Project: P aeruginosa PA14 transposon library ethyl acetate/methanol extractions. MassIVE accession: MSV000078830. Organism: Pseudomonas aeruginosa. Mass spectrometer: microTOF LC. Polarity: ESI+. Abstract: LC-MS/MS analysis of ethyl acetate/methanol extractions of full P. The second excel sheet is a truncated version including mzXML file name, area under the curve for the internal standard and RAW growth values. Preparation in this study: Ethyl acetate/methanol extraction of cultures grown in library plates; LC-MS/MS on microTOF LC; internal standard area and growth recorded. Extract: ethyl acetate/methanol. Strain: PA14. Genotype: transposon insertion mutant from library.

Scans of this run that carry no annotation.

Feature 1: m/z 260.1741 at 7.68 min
97.0390/12 132.0455/9 144.0700/9 147.0664/18 159.0708/16 163.1217/9 174.0525/9 175.0608/100 176.0672/32 186.0501/11 188.0725/22 202.0915/7 230.1304/7 241.1862/6 258.1516/18

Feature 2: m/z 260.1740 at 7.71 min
160.0587/13 172.0817/12 174.0522/13 175.0650/100 176.0623/42 183.0624/19 189.0746/10 215.1250/19 242.1567/16 258.1757/19

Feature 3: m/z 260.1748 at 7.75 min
146.0580/10 147.0635/11 162.0568/19 175.0648/100 186.0558/37 188.0677/32 189.0788/12 202.0913/12 229.0388/15 258.1566/14

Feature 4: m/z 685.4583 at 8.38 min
226.9544/62 345.2830/57 471.1065/62 507.7627/100 547.3567/57 552.3337/81 615.5684/54

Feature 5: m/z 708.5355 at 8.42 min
226.9545/8 251.0492/9 307.1167/11 326.2706/11 383.1490/9 439.2139/51 440.2196/10 495.2686/100 496.2728/34 497.2743/8 551.3341/52 552.3417/24 569.3298/11 607.3997/62 608.4054/17 663.4611/34 664.4642/17 708.5326/8

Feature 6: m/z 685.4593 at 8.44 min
327.0886/33 365.1805/33 384.1455/57 439.2047/92 440.2063/98 441.2101/31 496.2578/100 497.2772/49 519.4635/38 551.3376/44 552.3192/85 553.3306/66 556.7018/62 573.3979/49 609.4365/67 610.3928/36 639.4377/41 664.4711/56

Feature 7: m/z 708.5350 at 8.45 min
274.7300/8 307.1036/7 354.6912/7 383.1410/21 385.1486/7 439.2065/48 440.2169/20 495.2694/100 496.2730/32 497.2777/11 551.3342/71 552.3318/44 553.3304/12 607.3952/96 608.3990/46 644.8161/9 663.4567/67 664.4620/21

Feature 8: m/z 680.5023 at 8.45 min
109.1037/6 307.1159/6 383.1490/33 439.2064/62 440.2170/30 495.2740/100 496.2768/46 497.2852/12 537.3821/5 551.3286/89 552.3372/37 588.6384/6 607.3979/77 608.4003/26 609.3990/5 663.4680/37 664.4652/16 677.4767/6

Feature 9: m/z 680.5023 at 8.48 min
108.0409/4 251.0568/4 327.0832/6 363.1721/4 383.1433/19 439.2061/52 440.2132/11 495.2682/100 496.2780/21 497.2800/11 551.3338/62 552.3351/28 553.3362/6 607.3976/66 608.3992/24 609.4059/4 663.4526/23 664.4521/14

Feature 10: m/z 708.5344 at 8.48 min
362.9368/6 363.1606/6 383.1374/14 439.2084/38 440.2083/14 441.2288/6 495.2689/100 496.2649/25 496.4052/8 497.2773/6 539.3925/8 551.3301/67 552.3370/20 553.3317/14 607.3954/54 608.4027/33 663.4582/41 664.4664/16

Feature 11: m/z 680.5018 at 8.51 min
383.1416/17 384.1485/9 439.2079/81 440.2074/29 441.2089/8 480.3773/5 495.2678/100 496.2687/41 497.2717/5 537.4089/11 551.3290/87 552.3344/29 553.3326/6 607.4009/57 608.4048/21 615.3602/5 663.4592/21 664.4772/8

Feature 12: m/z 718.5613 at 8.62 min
95.0846/12 109.1027/8 135.1185/11 165.1728/6 219.2132/6 239.2374/8 247.2943/8 265.2462/8 282.2741/6 308.2860/8 313.2784/22 339.2977/6 413.1949/9 575.4944/9 577.0881/5 577.5206/100 578.5247/45 579.5469/8
